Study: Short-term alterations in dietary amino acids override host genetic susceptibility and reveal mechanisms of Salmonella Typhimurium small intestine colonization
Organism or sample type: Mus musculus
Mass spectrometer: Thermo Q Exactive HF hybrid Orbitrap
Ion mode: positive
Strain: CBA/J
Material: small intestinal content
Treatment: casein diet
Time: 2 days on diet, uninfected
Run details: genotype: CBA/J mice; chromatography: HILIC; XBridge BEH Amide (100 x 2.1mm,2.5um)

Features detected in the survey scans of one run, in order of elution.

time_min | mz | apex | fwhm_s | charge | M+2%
7.84 | 74.0964 | 3.8e6 | 5 | - | -
7.84 | 348.1764 | 8.8e5 | 8 | - | -
7.84 | 614.3869 | 7.5e5 | 4 | 1 | -
7.85 | 147.0727 | 7.2e5 | 2 | - | -
7.85 | 102.0550 | 2.7e6 | 2 | - | -
7.85 | 169.0584 | 2.0e6 | 7 | 1 | -
7.85 | 271.1763 | 6.8e5 | 4 | - | -
7.86 | 515.2460 | 1.4e6 | 5 | - | -
7.86 | 147.0727 | 9.5e5 | 2 | - | -
7.86 | 602.2778 | 5.0e5 | 5 | 1 | -
7.86 | 541.3456 | 1.7e6 | 6 | 1 | 6
7.86 | 519.2408 | 1.3e6 | 5 | - | -
7.86 | 547.2721 | 1.2e6 | 5 | 1 | -
7.86 | 290.1345 | 1.1e6 | 6 | 1 | -
7.86 | 149.0807 | 9.3e5 | 6 | - | -
7.87 | 293.1454 | 7.7e5 | 6 | - | -
7.87 | 532.1439 | 7.5e5 | 5 | - | -
7.87 | 476.2350 | 5.3e5 | 9 | - | -
7.87 | 201.0870 | 2.1e6 | 5 | 1 | -
7.87 | 326.1821 | 2.0e6 | 8 | - | -
7.87 | 219.0976 | 1.9e6 | 5 | 1 | -
7.88 | 688.4061 | 1.3e6 | 6 | 1 | -
7.88 | 171.0765 | 6.5e5 | 4 | - | -
7.88 | 131.0470 | 4.9e5 | 6 | - | -
7.88 | 594.8346 | 4.8e5 | 4 | - | -
7.88 | 376.1712 | 7.0e5 | 5 | 1 | -
7.88 | 360.2683 | 5.7e5 | 6 | - | -
7.89 | 101.0711 | 1.7e6 | 6 | - | -
7.89 | 341.6795 | 4.7e5 | 4 | - | -
7.89 | 262.1397 | 5.7e5 | 8 | - | -
7.89 | 642.2515 | 4.6e5 | 4 | - | -
7.90 | 106.0499 | 1.9e6 | 1 | - | -
7.90 | 490.2142 | 6.6e5 | 4 | - | -
7.90 | 529.2617 | 6.1e5 | 5 | 1 | -
7.90 | 336.6709 | 6.0e5 | 8 | - | -
7.90 | 359.2650 | 3.0e6 | 6 | - | -
7.90 | 149.0576 | 5.2e5 | 6 | - | -
7.91 | 446.2244 | 8.0e5 | 5 | - | -
7.92 | 557.3045 | 1.6e6 | 5 | 1 | -
7.92 | 147.0801 | 9.0e5 | 3 | - | -
7.92 | 565.1666 | 4.9e5 | 6 | - | -
7.93 | 449.2240 | 6.1e5 | 5 | 1 | -
7.93 | 74.0964 | 3.6e6 | 2 | - | -
7.93 | 206.1024 | 1.6e6 | 13 | 1 | -
7.93 | 345.2494 | 1.0e6 | 5 | 1 | -
7.93 | 406.1753 | 5.3e5 | 5 | - | -
7.94 | 416.2865 | 3.7e6 | 5 | 1 | -
7.94 | 342.1559 | 2.2e6 | 5 | - | -
7.94 | 556.8028 | 2.1e6 | 5 | 1 | -
7.94 | 387.2711 | 1.9e6 | 4 | 1 | -
7.94 | 88.0397 | 1.8e6 | 2 | - | -
7.94 | 289.1505 | 1.3e6 | 5 | 1 | -
7.94 | 673.3383 | 9.2e5 | 9 | 1 | -
7.94 | 468.2564 | 7.7e5 | 4 | 1 | -
7.94 | 430.3023 | 6.1e5 | 12 | - | -
7.94 | 266.1233 | 5.7e5 | 5 | - | -
7.94 | 352.1977 | 1.0e6 | 7 | - | -
7.94 | 370.2083 | 8.0e5 | 6 | 1 | -
7.95 | 660.4287 | 8.1e5 | 4 | 1 | -
7.95 | 229.1183 | 5.2e5 | 7 | - | -
7.95 | 672.3348 | 2.7e6 | 9 | - | -
7.95 | 191.1026 | 2.1e6 | 4 | - | -
7.95 | 206.1024 | 1.7e6 | 3 | - | -
7.96 | 131.0532 | 2.3e6 | 1 | - | -
7.96 | 572.1500 | 8.1e5 | 5 | - | -
7.96 | 631.3771 | 2.4e6 | 4 | - | -
7.96 | 492.2418 | 2.0e6 | 7 | 2 | -
7.96 | 331.2338 | 1.2e6 | 4 | 1 | -
7.96 | 162.0761 | 1.0e6 | 4 | - | -
7.96 | 538.2638 | 9.4e5 | 4 | 2 | -
7.96 | 389.2028 | 5.4e5 | 4 | - | -
7.97 | 333.1919 | 3.5e6 | 4 | 1 | -
7.97 | 360.1875 | 8.1e5 | 5 | - | -
7.97 | 616.3661 | 5.3e5 | 4 | 1 | -
7.97 | 104.1070 | 2.7e6 | 1 | - | -
7.97 | 88.0397 | 2.4e6 | 2 | 1 | -
7.97 | 303.1662 | 7.0e5 | 6 | - | -
7.97 | 389.7444 | 5.0e5 | 5 | - | -
7.97 | 200.1030 | 9.4e5 | 4 | 1 | -
7.97 | 319.1611 | 6.4e5 | 8 | - | -
7.97 | 622.7987 | 6.1e5 | 4 | 2 | -
7.98 | 374.2032 | 2.4e6 | 5 | 1 | -
7.98 | 778.4817 | 6.1e5 | 6 | 1 | -
7.98 | 571.2656 | 5.3e5 | 4 | - | -
7.98 | 739.9138 | 5.1e5 | 3 | - | -
7.98 | 501.2318 | 4.7e5 | 3 | - | -
7.98 | 292.1502 | 8.7e5 | 6 | - | -
7.98 | 632.3808 | 7.4e5 | 4 | - | -
7.99 | 303.1450 | 1.4e6 | 6 | - | -
7.99 | 396.1852 | 7.8e5 | 5 | - | -
7.99 | 133.0608 | 3.9e6 | 1 | - | -
7.99 | 104.1071 | 3.8e6 | 1 | - | -
7.99 | 359.2399 | 1.3e6 | 7 | 1 | -
7.99 | 545.3058 | 8.6e5 | 3 | 1 | -
7.99 | 778.3396 | 7.7e5 | 4 | 1 | -
8.00 | 247.0577 | 9.3e5 | 4 | - | -
8.00 | 436.2428 | 7.8e5 | 6 | - | -
8.01 | 368.2291 | 2.3e6 | 7 | 1 | -
8.01 | 124.9997 | 8.0e5 | 4 | - | -
8.01 | 248.1242 | 7.3e5 | 9 | 1 | -
8.01 | 481.2156 | 6.2e5 | 4 | 1 | -
8.01 | 590.2949 | 5.3e5 | 3 | 1 | -
8.01 | 614.3524 | 5.2e5 | 4 | - | -
8.01 | 259.1071 | 1.2e6 | 6 | - | -
8.01 | 184.0734 | 1.1e6 | 6 | - | -
8.01 | 591.3500 | 1.1e6 | 6 | 1 | -
8.01 | 257.0629 | 6.6e5 | 6 | - | -
8.01 | 259.1634 | 6.5e5 | 6 | - | -
8.02 | 219.0976 | 1.3e6 | 5 | 1 | -
8.02 | 198.1237 | 1.3e6 | 2 | - | -
8.03 | 258.1164 | 2.0e6 | 4 | - | -
8.03 | 405.1978 | 8.4e5 | 5 | 1 | -
8.03 | 409.2444 | 5.4e5 | 6 | 1 | -
8.04 | 147.0764 | 3.0e6 | 3 | - | -
8.04 | 258.0996 | 9.1e5 | 6 | - | -
8.04 | 598.3922 | 8.0e5 | 5 | 1 | -
8.04 | 551.2837 | 1.5e6 | 4 | 1 | -
8.04 | 356.1814 | 1.4e6 | 5 | 1 | -
8.04 | 706.3252 | 8.2e5 | 5 | 1 | -
8.04 | 315.1661 | 5.6e5 | 6 | - | -
8.04 | 362.1555 | 4.6e5 | 6 | - | -
8.05 | 116.0341 | 1.5e6 | 2 | - | -
8.05 | 398.2033 | 6.2e5 | 14 | - | -
8.06 | 198.1238 | 2.2e6 | 4 | - | -
8.06 | 87.0557 | 2.6e6 | 5 | - | -
8.06 | 116.0342 | 1.8e6 | 3 | - | -
8.06 | 417.1978 | 9.2e5 | 6 | 1 | -
8.06 | 306.1658 | 7.4e5 | 5 | 1 | -
8.06 | 635.2881 | 5.1e5 | 4 | 1 | -
8.07 | 517.2997 | 2.0e6 | 3 | 1 | 9
8.07 | 398.1558 | 5.4e5 | 5 | - | -
8.07 | 743.4409 | 5.0e5 | 5 | 1 | -
8.07 | 134.0641 | 1.5e6 | 3 | - | -
8.07 | 900.4453 | 6.9e5 | 4 | 2 | -
8.07 | 322.1873 | 3.0e6 | 5 | 1 | -
8.07 | 155.0427 | 1.3e6 | 6 | - | -
8.08 | 320.1446 | 1.3e6 | 9 | - | -
8.08 | 601.3668 | 9.1e5 | 4 | - | -
8.08 | 456.3179 | 8.2e5 | 7 | - | -
8.08 | 587.3763 | 8.1e5 | 5 | 1 | -
8.10 | 361.1827 | 1.7e6 | 4 | 1 | -
8.10 | 360.2684 | 9.2e5 | 6 | - | -
8.10 | 333.1767 | 8.8e5 | 6 | 1 | -
8.10 | 361.1717 | 1.7e6 | 5 | 1 | -
8.11 | 332.0753 | 1.8e6 | 8 | - | -
8.11 | 349.1717 | 6.9e5 | 5 | 1 | -
8.11 | 347.1924 | 6.9e5 | 6 | 1 | -
8.11 | 177.0871 | 3.5e6 | 4 | - | -
8.12 | 411.2350 | 3.3e6 | 5 | 1 | -
8.12 | 346.1721 | 5.0e5 | 5 | - | -
8.12 | 357.2495 | 2.1e6 | 29 | 1 | -
8.13 | 340.1980 | 2.8e6 | 5 | 1 | -
8.13 | 423.2350 | 5.0e5 | 7 | 1 | -
8.14 | 795.4721 | 3.1e6 | 6 | 1 | 10
8.14 | 654.3002 | 1.3e6 | 5 | 2 | -
8.14 | 365.1054 | 5.9e5 | 6 | - | -
8.15 | 226.0799 | 9.0e5 | 5 | 1 | -
8.15 | 304.1503 | 2.5e6 | 5 | - | -
8.15 | 534.3141 | 1.1e6 | 5 | 2 | -
8.15 | 289.1506 | 6.4e5 | 8 | - | -
8.16 | 204.0980 | 3.2e6 | 5 | - | -
8.16 | 333.1920 | 2.8e6 | 5 | 1 | -
8.16 | 602.3331 | 7.8e5 | 6 | 1 | -
8.18 | 278.1787 | 9.0e5 | 5 | 2 | -
8.19 | 159.0765 | 3.9e6 | 2 | 1 | -
8.19 | 508.2615 | 1.4e6 | 5 | 1 | 5
8.19 | 402.1983 | 1.4e6 | 5 | 1 | -
8.19 | 424.1801 | 6.3e5 | 6 | 1 | -
8.20 | 198.0850 | 7.8e5 | 6 | - | -
8.21 | 501.3395 | 1.5e6 | 6 | 1 | -
8.21 | 221.1133 | 1.4e6 | 5 | - | -
8.21 | 391.1821 | 6.5e5 | 6 | 1 | -
8.21 | 177.1064 | 5.2e5 | 5 | 1 | -
8.21 | 326.1822 | 3.6e6 | 7 | 1 | -
8.21 | 219.1291 | 5.4e5 | 5 | - | -
8.21 | 293.1895 | 1.3e6 | 5 | 2 | -
8.21 | 110.0712 | 5.0e5 | 7 | - | -
8.21 | 290.1346 | 5.0e5 | 6 | 1 | -
8.22 | 585.3719 | 2.7e6 | 6 | 1 | -
8.23 | 334.1607 | 1.5e6 | 6 | 1 | -
8.23 | 205.0820 | 5.0e5 | 5 | - | -
8.23 | 522.2417 | 4.7e5 | 6 | - | -
8.24 | 435.2582 | 1.0e6 | 5 | 2 | -
8.24 | 447.7557 | 4.7e5 | 5 | 2 | -
8.25 | 692.3724 | 1.0e6 | 7 | 1 | 9
8.25 | 869.5087 | 1.1e6 | 7 | 1 | 17
8.25 | 509.2722 | 1.7e6 | 5 | 1 | 4
8.25 | 473.3082 | 8.3e5 | 6 | - | -
8.26 | 319.1611 | 8.5e5 | 7 | 1 | -
8.26 | 558.2869 | 8.2e5 | 7 | 2 | -
8.26 | 559.3450 | 5.2e5 | 6 | - | -
8.26 | 405.1981 | 3.5e6 | 5 | 1 | 2
8.26 | 501.1939 | 1.5e6 | 5 | 1 | -
8.26 | 716.3207 | 5.6e5 | 4 | 1 | 14
8.27 | 515.7748 | 7.3e5 | 6 | 1 | -
8.27 | 462.2193 | 5.3e5 | 12 | - | -
8.28 | 345.1768 | 1.1e6 | 6 | 1 | -
8.28 | 499.3238 | 8.4e5 | 5 | 1 | -
8.28 | 349.1716 | 4.7e5 | 5 | - | -
8.28 | 431.2037 | 9.9e5 | 5 | - | -
8.28 | 678.3818 | 9.6e5 | 5 | - | -
8.28 | 460.3127 | 8.7e5 | 6 | - | -
8.28 | 393.1978 | 6.7e5 | 4 | - | -
8.28 | 534.3033 | 5.5e5 | 5 | - | -
8.29 | 385.2556 | 2.0e6 | 19 | 1 | -
8.29 | 198.0527 | 4.6e5 | 5 | - | -
8.30 | 202.0686 | 3.0e6 | 4 | 1 | -
8.30 | 664.3331 | 8.5e5 | 5 | 1 | -
8.30 | 545.3042 | 1.6e6 | 4 | 1 | -
8.30 | 260.1241 | 4.6e5 | 8 | - | -
8.31 | 144.0656 | 1.9e6 | 5 | - | -
8.31 | 145.0496 | 1.7e6 | 6 | - | -
8.31 | 97.0286 | 1.4e6 | 5 | - | -
8.31 | 488.3080 | 9.9e5 | 4 | - | -
8.31 | 301.1506 | 9.3e5 | 8 | - | -
8.31 | 127.0390 | 8.4e5 | 6 | - | -
8.31 | 389.2506 | 5.1e5 | 7 | 1 | -
8.31 | 432.2085 | 4.8e5 | 12 | - | -
8.31 | 532.2878 | 2.2e6 | 4 | 1 | -
8.31 | 85.0288 | 1.8e6 | 5 | - | -
8.31 | 522.2029 | 1.0e6 | 6 | - | -
8.31 | 431.1190 | 4.8e5 | 4 | - | -
8.32 | 347.1560 | 1.6e6 | 4 | 1 | 13
8.32 | 446.2972 | 9.8e5 | 6 | 1 | -
8.32 | 318.2215 | 8.5e5 | 5 | - | -
8.32 | 414.2709 | 2.3e6 | 7 | 1 | -
8.32 | 540.3140 | 5.6e5 | 4 | 1 | -
8.32 | 617.3615 | 1.5e6 | 5 | 1 | -
8.32 | 434.2397 | 5.8e5 | 4 | 1 | -
8.32 | 533.3081 | 5.2e5 | 7 | 1 | -
8.33 | 699.3857 | 8.8e5 | 8 | 1 | -
8.33 | 442.2771 | 8.6e5 | 6 | 1 | -
8.33 | 416.2865 | 1.0e6 | 5 | 1 | -
8.34 | 219.1340 | 1.9e6 | 5 | 1 | -
8.34 | 375.1873 | 1.6e6 | 5 | 1 | -
8.34 | 468.2565 | 8.7e5 | 5 | - | -
8.34 | 486.3034 | 5.8e5 | 9 | 1 | -
8.35 | 177.0871 | 2.8e6 | 7 | 1 | -
8.36 | 585.3355 | 9.7e5 | 5 | - | -
8.36 | 370.2084 | 5.5e5 | 7 | - | -
8.36 | 541.1555 | 1.1e6 | 5 | 1 | -
8.37 | 474.2923 | 1.0e6 | 5 | 1 | -
8.37 | 383.2036 | 7.8e5 | 12 | 1 | -
8.38 | 402.1877 | 7.5e5 | 5 | 2 | -
8.38 | 533.2566 | 5.7e5 | 5 | 1 | -
8.38 | 413.2142 | 5.3e5 | 5 | 1 | -
8.38 | 306.1295 | 1.4e6 | 4 | 1 | -
8.38 | 410.1646 | 1.4e6 | 5 | 1 | -
8.39 | 732.3378 | 2.7e6 | 5 | 2 | -
8.39 | 388.1825 | 1.6e6 | 5 | 1 | 19
8.39 | 373.1717 | 4.8e5 | 7 | 1 | -
8.39 | 409.2444 | 4.7e5 | 8 | - | -
8.39 | 371.2400 | 1.4e6 | 9 | 1 | -
8.39 | 901.4987 | 5.6e5 | 5 | 1 | -
8.40 | 340.1979 | 3.7e6 | 6 | 1 | -
8.40 | 249.1082 | 2.3e6 | 6 | - | -
8.40 | 531.3502 | 1.1e6 | 6 | - | -
8.40 | 481.2405 | 5.7e5 | 8 | 1 | -
8.40 | 188.1758 | 2.6e6 | 5 | 1 | -
8.40 | 205.0820 | 2.6e6 | 6 | 1 | -
8.41 | 231.0977 | 2.4e6 | 7 | 1 | -
8.41 | 564.3320 | 1.2e6 | 5 | 2 | -
8.41 | 585.2813 | 4.8e5 | 5 | 1 | -
8.42 | 708.8818 | 8.4e5 | 6 | - | -
8.42 | 259.0925 | 6.2e5 | 7 | 1 | -
8.42 | 320.1452 | 7.8e5 | 6 | - | -
8.43 | 277.1031 | 2.8e6 | 6 | 1 | -
8.43 | 314.6742 | 5.4e5 | 6 | - | -
8.43 | 354.2135 | 2.8e6 | 5 | 1 | -
8.43 | 709.3830 | 6.8e5 | 7 | 2 | -
8.43 | 428.2202 | 6.6e5 | 5 | 2 | -
8.43 | 351.2026 | 5.8e5 | 5 | 1 | -
8.44 | 397.2194 | 2.1e6 | 6 | 1 | -
8.44 | 579.3170 | 9.7e5 | 5 | 1 | -
8.44 | 539.3552 | 7.8e5 | 6 | 1 | -
8.44 | 325.1128 | 5.7e5 | 8 | 1 | -
8.45 | 504.3029 | 5.9e5 | 5 | - | -
8.46 | 288.2281 | 2.4e6 | 6 | - | -
8.46 | 302.2438 | 8.5e5 | 6 | 1 | -
8.46 | 558.3610 | 2.9e6 | 4 | 1 | -
8.46 | 333.1403 | 1.2e6 | 5 | - | -
8.46 | 403.2299 | 9.8e5 | 5 | 1 | -
8.46 | 403.1935 | 8.7e5 | 6 | - | -
8.46 | 797.3474 | 6.4e5 | 4 | 1 | -
8.47 | 473.3082 | 1.2e6 | 5 | - | -
8.47 | 365.1054 | 2.1e6 | 8 | 1 | -
8.48 | 374.2396 | 1.6e6 | 5 | - | -
8.48 | 589.3555 | 1.5e6 | 5 | 1 | 7
8.48 | 332.1451 | 1.2e6 | 6 | 1 | 12
8.48 | 152.1273 | 1.1e6 | 4 | - | -
8.48 | 899.1322 | 6.0e5 | 4 | 1 | -
8.48 | 512.2829 | 4.6e5 | 5 | 1 | -
8.48 | 306.1593 | 2.0e6 | 5 | 1 | -
8.48 | 230.1136 | 7.6e5 | 4 | - | -
8.49 | 600.3711 | 1.4e6 | 4 | 1 | -
8.49 | 474.2671 | 1.2e6 | 4 | 1 | -
8.49 | 692.8950 | 9.4e5 | 5 | 2 | -
8.49 | 235.0925 | 7.7e5 | 4 | - | -
8.49 | 560.8636 | 5.8e5 | 5 | 2 | -
8.49 | 707.2214 | 4.8e5 | 7 | 1 | -
8.49 | 187.0714 | 1.7e6 | 9 | 1 | -
8.49 | 428.2868 | 1.7e6 | 10 | - | -
8.49 | 535.2358 | 5.8e5 | 5 | 1 | -
8.49 | 898.4639 | 5.6e5 | 4 | 3 | -
8.49 | 391.1821 | 5.3e5 | 7 | - | -
8.49 | 282.1183 | 5.1e5 | 8 | - | -
8.50 | 234.0973 | 8.9e5 | 14 | 1 | -
8.50 | 490.1765 | 4.8e5 | 4 | - | -
8.50 | 476.1610 | 3.3e6 | 6 | 1 | 5
8.50 | 186.0874 | 1.3e6 | 4 | - | -
8.50 | 187.1190 | 5.4e5 | 6 | - | -
8.51 | 88.0397 | 3.6e6 | 6 | - | -
8.51 | 278.1346 | 2.0e6 | 6 | 1 | -
8.51 | 937.3717 | 4.8e5 | 5 | - | -
8.51 | 116.0342 | 2.4e6 | 6 | - | -
8.51 | 356.1927 | 2.4e6 | 5 | 1 | -
8.51 | 74.0236 | 1.4e6 | 5 | - | -
8.51 | 388.2553 | 1.1e6 | 7 | 1 | -
8.51 | 252.1078 | 1.1e6 | 13 | - | -
8.51 | 363.1872 | 9.1e5 | 4 | 1 | -
8.51 | 332.1563 | 6.7e5 | 5 | - | -
8.52 | 319.1612 | 1.2e6 | 6 | 1 | -
8.52 | 287.1349 | 8.1e5 | 5 | 1 | -
8.52 | 480.2815 | 8.0e5 | 6 | 3 | -
8.52 | 361.1716 | 7.7e5 | 7 | - | -
8.52 | 289.1505 | 5.5e5 | 4 | - | -
8.52 | 641.3670 | 4.9e5 | 5 | 2 | -
8.52 | 345.2496 | 4.0e6 | 5 | 1 | -
8.52 | 348.1400 | 2.7e6 | 5 | 1 | -
8.53 | 400.5744 | 3.3e6 | 5 | - | -
8.53 | 601.3606 | 1.7e6 | 5 | - | -
8.53 | 322.1608 | 1.5e6 | 4 | 1 | -
8.53 | 402.2710 | 1.3e6 | 7 | - | -
8.54 | 417.2455 | 2.4e6 | 5 | 1 | -
8.54 | 400.9088 | 1.2e6 | 5 | - | -
8.54 | 312.1665 | 9.5e5 | 10 | - | -
8.55 | 389.2506 | 8.9e5 | 5 | 1 | -
8.55 | 287.1172 | 1.5e6 | 5 | 1 | -
8.55 | 488.2828 | 9.8e5 | 4 | 1 | -
8.55 | 646.3339 | 6.1e5 | 6 | 1 | -
8.55 | 602.3622 | 5.7e5 | 4 | 1 | -
8.55 | 431.2250 | 5.1e5 | 4 | - | -
8.56 | 548.2829 | 1.2e6 | 4 | 1 | -
8.56 | 398.2034 | 9.3e5 | 5 | - | -
8.56 | 323.6706 | 5.6e5 | 6 | - | -
8.56 | 487.3238 | 4.6e5 | 23 | 1 | -
8.56 | 261.2002 | 2.0e6 | 5 | 1 | -
8.56 | 326.1822 | 1.6e6 | 9 | 1 | -
8.56 | 825.0912 | 5.1e5 | 5 | 3 | -
8.57 | 520.8395 | 4.8e5 | 4 | 2 | -
8.58 | 441.2092 | 9.2e5 | 6 | - | -
8.59 | 517.3113 | 2.0e6 | 6 | 2 | -
8.59 | 343.2339 | 1.5e6 | 8 | 1 | -
8.59 | 384.1876 | 3.1e6 | 6 | - | -
8.59 | 383.2036 | 1.2e6 | 6 | - | -
8.59 | 475.2413 | 9.3e5 | 5 | - | -
8.59 | 458.2972 | 9.1e5 | 11 | - | -
8.59 | 571.3199 | 7.7e5 | 6 | 1 | -
8.59 | 416.1597 | 5.4e5 | 5 | 1 | -
8.60 | 163.0714 | 2.0e6 | 4 | - | -
8.60 | 306.1295 | 8.4e5 | 6 | 1 | -
8.60 | 144.6178 | 5.3e5 | 5 | - | -
8.60 | 334.1243 | 5.2e5 | 7 | - | -
8.60 | 278.1533 | 3.5e6 | 5 | 1 | 5
8.60 | 462.2193 | 3.1e6 | 5 | 1 | 3
8.61 | 877.4410 | 3.6e6 | 5 | 1 | 12
8.61 | 490.2872 | 1.1e6 | 5 | 1 | -
8.61 | 455.2248 | 1.0e6 | 6 | - | -
8.61 | 428.2616 | 8.3e5 | 6 | - | -
8.61 | 484.2014 | 7.9e5 | 5 | 1 | -
8.61 | 472.2766 | 7.0e5 | 6 | 1 | -
8.61 | 529.3345 | 6.8e5 | 6 | 1 | -
8.61 | 385.1909 | 5.0e5 | 6 | - | -
8.61 | 802.4666 | 1.4e6 | 5 | 1 | 11
8.62 | 440.2265 | 7.8e5 | 9 | - | -
8.62 | 464.2484 | 4.7e5 | 6 | 2 | -
8.62 | 207.0977 | 3.1e6 | 5 | 1 | -
8.62 | 401.7370 | 2.0e6 | 4 | 2 | -
8.62 | 585.3297 | 1.4e6 | 5 | 2 | -
8.63 | 408.2240 | 1.2e6 | 5 | 1 | -
8.63 | 446.2609 | 1.8e6 | 5 | 1 | -
8.63 | 434.1870 | 7.2e5 | 5 | - | -
8.63 | 471.2926 | 7.1e5 | 6 | - | -
8.63 | 730.3839 | 6.4e5 | 6 | 2 | -
8.64 | 346.1720 | 5.5e5 | 5 | - | -
8.64 | 729.8825 | 8.7e5 | 5 | - | -
8.64 | 639.3095 | 5.3e5 | 6 | 1 | -
8.65 | 389.2393 | 2.9e6 | 5 | 1 | -
8.65 | 347.2288 | 2.4e6 | 6 | 1 | -
8.65 | 331.1611 | 1.3e6 | 8 | 1 | -
8.65 | 912.4508 | 7.2e5 | 4 | 2 | -
8.65 | 441.2455 | 5.3e5 | 5 | 1 | 21
8.65 | 488.3079 | 9.0e5 | 4 | - | -
8.66 | 320.1447 | 5.1e5 | 6 | - | -
8.66 | 170.0925 | 9.3e5 | 8 | 1 | -
8.67 | 617.3616 | 7.9e5 | 5 | - | -
8.67 | 378.1506 | 5.0e5 | 5 | - | -
8.67 | 418.2659 | 1.4e6 | 5 | - | -
8.67 | 373.2445 | 8.1e5 | 5 | - | -
8.67 | 256.0903 | 6.8e5 | 4 | 1 | -
